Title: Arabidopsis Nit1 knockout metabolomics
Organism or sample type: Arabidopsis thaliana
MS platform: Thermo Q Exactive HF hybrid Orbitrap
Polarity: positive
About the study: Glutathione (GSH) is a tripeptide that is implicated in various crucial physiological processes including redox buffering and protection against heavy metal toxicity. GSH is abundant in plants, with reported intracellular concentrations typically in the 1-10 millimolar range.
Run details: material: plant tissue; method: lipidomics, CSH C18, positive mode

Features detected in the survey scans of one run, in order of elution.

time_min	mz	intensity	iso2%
9.23	125.5881	4.1e6	-
9.23	226.9516	7.7e5	-
9.24	782.7184	3.2e6	-
9.24	214.1021	1.1e6	-
9.24	654.6193	9.0e5	-
9.24	216.9230	6.6e5	-
9.25	1115.2913	1.6e6	33
9.25	1198.3959	7.8e5	-
9.25	149.0206	5.6e5	-
9.26	125.5911	4.5e6	-
9.26	125.4801	4.5e6	-
9.26	125.3690	4.0e6	-
9.26	125.8101	3.9e6	-
9.26	282.5737	3.4e6	-
9.26	282.3241	3.3e6	-
9.26	282.0740	2.9e6	-
9.26	1156.3330	2.3e6	92
9.26	282.8234	2.2e6	-
9.26	282.5836	2.1e6	-
9.26	1129.1711	1.9e6	-
9.26	282.3340	1.9e6	-
9.26	282.0840	1.8e6	-
9.26	1179.3286	1.7e6	80
9.26	282.8335	1.3e6	-
9.26	1129.5061	9.4e5	-
9.26	126.0320	6.4e5	-
9.26	1186.3805	6.1e5	-
9.27	1155.3270	1.9e6	-
9.27	1113.2911	1.5e6	-
9.27	795.6863	8.1e5	-
9.28	667.5469	8.5e5	-
9.29	191.9098	3.5e6	-
9.29	191.9155	2.3e6	-
9.29	151.0756	2.2e6	-
9.29	829.5661	1.6e6	43
9.29	353.2482	9.4e5	-
9.29	395.2951	7.6e5	-
9.29	766.2644	6.5e5	-
9.29	461.3424	5.9e5	-
9.29	557.4358	6.0e5	-
9.30	191.6648	4.2e6	-
9.30	787.5807	3.0e6	27
9.30	599.4836	9.4e5	-
9.30	531.4210	9.0e5	-
9.30	964.8419	8.2e5	-
9.30	304.2075	7.5e5	-
9.30	421.3104	7.5e5	-
9.30	793.6626	7.2e5	-
9.30	489.3733	6.6e5	-
9.30	341.3207	6.1e5	-
9.30	463.3576	6.0e5	-
9.30	273.2580	5.7e5	-
9.30	839.5923	5.7e5	-
9.30	679.6197	5.2e5	-
9.31	868.7406	5.3e6	21
9.31	794.6834	9.6e5	-
9.31	247.1669	6.1e5	-
9.34	873.6955	1.4e6	-
9.34	786.7495	7.7e5	-
9.34	706.6511	3.4e6	16
9.34	880.7195	2.4e6	29
9.34	543.4934	7.0e5	-
9.34	863.6914	5.5e5	-
9.34	656.5983	5.1e5	-
9.35	279.1529	9.5e5	-
9.35	885.6741	6.5e5	-
9.36	214.1018	1.1e6	-
9.37	214.0743	6.7e5	-
9.39	995.8636	5.5e5	-
9.41	994.8604	6.7e5	-
9.41	317.1153	5.6e5	-
9.42	131.1626	2.4e6	-
9.44	644.5989	7.7e5	-
9.45	214.1057	5.9e5	-
9.46	141.0006	4.6e6	-
9.46	214.1022	1.5e6	-
9.48	1189.3219	5.5e5	74
9.49	160.0759	4.0e6	-
9.49	132.1385	5.9e5	-
9.53	1024.8700	6.5e5	32
9.54	727.6741	4.1e6	14
9.54	743.6480	5.1e5	63
9.55	687.6817	5.4e6	13
9.55	704.7081	2.3e6	13
9.55	896.7894	1.0e6	25
9.55	890.0504	5.9e5	-
9.56	1068.3507	2.7e6	95
9.57	214.1021	1.3e6	-
9.58	1016.8451	4.4e6	30
9.58	749.6248	8.1e5	-
9.58	981.8071	6.7e5	25
9.58	780.6664	6.5e5	20
9.59	150.0269	3.1e6	-
9.59	369.3523	6.3e5	-
9.60	1021.8001	2.4e6	31
9.60	772.6979	1.4e6	-
9.60	477.4463	8.9e5	-
9.63	302.1449	2.2e6	-
9.63	133.5902	1.7e6	-
9.63	133.7013	1.5e6	-
9.63	133.8123	1.4e6	-
9.63	795.6122	1.2e6	17
9.63	812.6390	1.2e6	24
9.63	896.6760	8.5e5	-
9.63	133.9233	8.0e5	-
9.63	133.5935	6.2e5	-
9.63	133.7046	5.7e5	-
9.63	300.5781	5.3e5	-
9.63	817.5943	5.0e5	-
9.64	131.1629	2.0e6	-
9.66	163.1331	1.7e6	-
9.66	658.6145	6.8e5	-
9.69	772.6979	1.3e6	-
9.70	875.7115	4.0e6	20
9.71	901.7271	3.7e6	21
9.72	994.8601	2.5e6	30
9.72	680.6220	6.1e5	-
9.74	999.8156	1.8e6	31
9.74	413.2668	3.6e6	6
9.74	324.2174	2.4e6	-
9.74	209.0811	1.6e6	-
9.74	731.6538	1.3e6	-
9.74	726.6986	1.0e6	-
9.74	704.6354	8.7e5	-
9.74	1008.8772	7.4e5	40
9.74	922.7876	6.7e5	-
9.74	436.3425	5.9e5	-
9.74	1022.8894	5.1e5	-
9.78	131.1626	2.4e6	-
9.81	214.1022	1.2e6	-
9.82	682.6512	3.6e6	15
9.82	966.8274	9.8e5	24
9.82	708.6667	6.9e5	-
9.84	834.7866	9.1e5	23
9.85	857.7524	2.1e6	33
9.85	817.7599	1.8e6	20
9.85	673.5930	8.4e5	18
9.86	687.6067	1.0e6	8
9.89	812.7293	3.6e6	19
9.89	160.0759	1.4e6	-
9.89	817.6854	9.9e5	17
9.90	545.5092	1.6e6	10
9.92	1142.3695	2.7e6	-
9.92	297.2581	8.8e5	-
9.92	369.3523	8.0e5	-
9.92	424.7940	5.9e5	-
9.93	664.6040	8.2e5	13
9.94	203.1797	1.3e6	-
9.94	191.1796	8.8e5	-
9.94	217.1952	5.4e5	-
9.95	725.5643	8.0e5	-
10.00	477.4463	1.0e6	-
10.00	672.6300	6.5e5	-
10.00	779.6687	5.7e5	-
10.00	216.9231	8.0e5	-
10.01	817.6846	8.9e5	27
10.02	545.5092	3.0e6	14
10.02	214.1020	1.3e6	-
10.05	877.7272	3.2e6	20
10.06	352.2489	5.3e5	-
10.06	839.6694	1.2e6	24
10.06	846.7563	1.1e6	27
10.06	710.6822	6.0e5	-
10.07	214.0743	6.6e5	-
10.08	163.1331	1.8e6	-
10.08	903.7428	1.1e6	21
10.08	1010.8920	6.5e5	28
10.08	898.7874	3.8e6	21
10.08	774.7137	1.8e6	22
10.08	687.6093	1.1e6	15
10.08	327.3051	5.6e5	-
10.09	131.1626	2.5e6	-
10.10	385.3748	6.5e5	-
10.10	670.6513	6.5e5	-
10.11	214.0804	1.6e6	-
10.12	683.5753	5.0e6	11
10.12	1014.8293	4.1e6	31
10.12	150.0269	3.6e6	-
10.12	203.1798	1.2e6	-
10.12	299.2739	1.1e6	-
10.12	339.3053	7.2e5	-
10.12	217.1952	6.6e5	-
10.12	245.2269	5.8e5	-
10.12	205.1956	5.5e5	-
10.12	177.1641	5.5e5	-
10.12	748.6123	5.5e5	-
10.12	231.2111	5.0e5	-
10.12	747.6091	7.0e5	-
10.12	271.2426	5.4e5	-
10.15	1022.8918	1.5e6	31
10.15	924.8033	1.9e6	21
10.15	1027.8469	8.7e5	25
10.15	129.1024	5.7e5	-
10.16	160.0759	1.3e6	-
10.16	929.7587	7.5e5	25
10.19	686.6461	3.2e6	13
10.19	681.6346	2.8e6	15
10.19	413.2668	2.3e6	-
10.19	209.0812	1.4e6	-
10.19	1019.7846	1.3e6	31
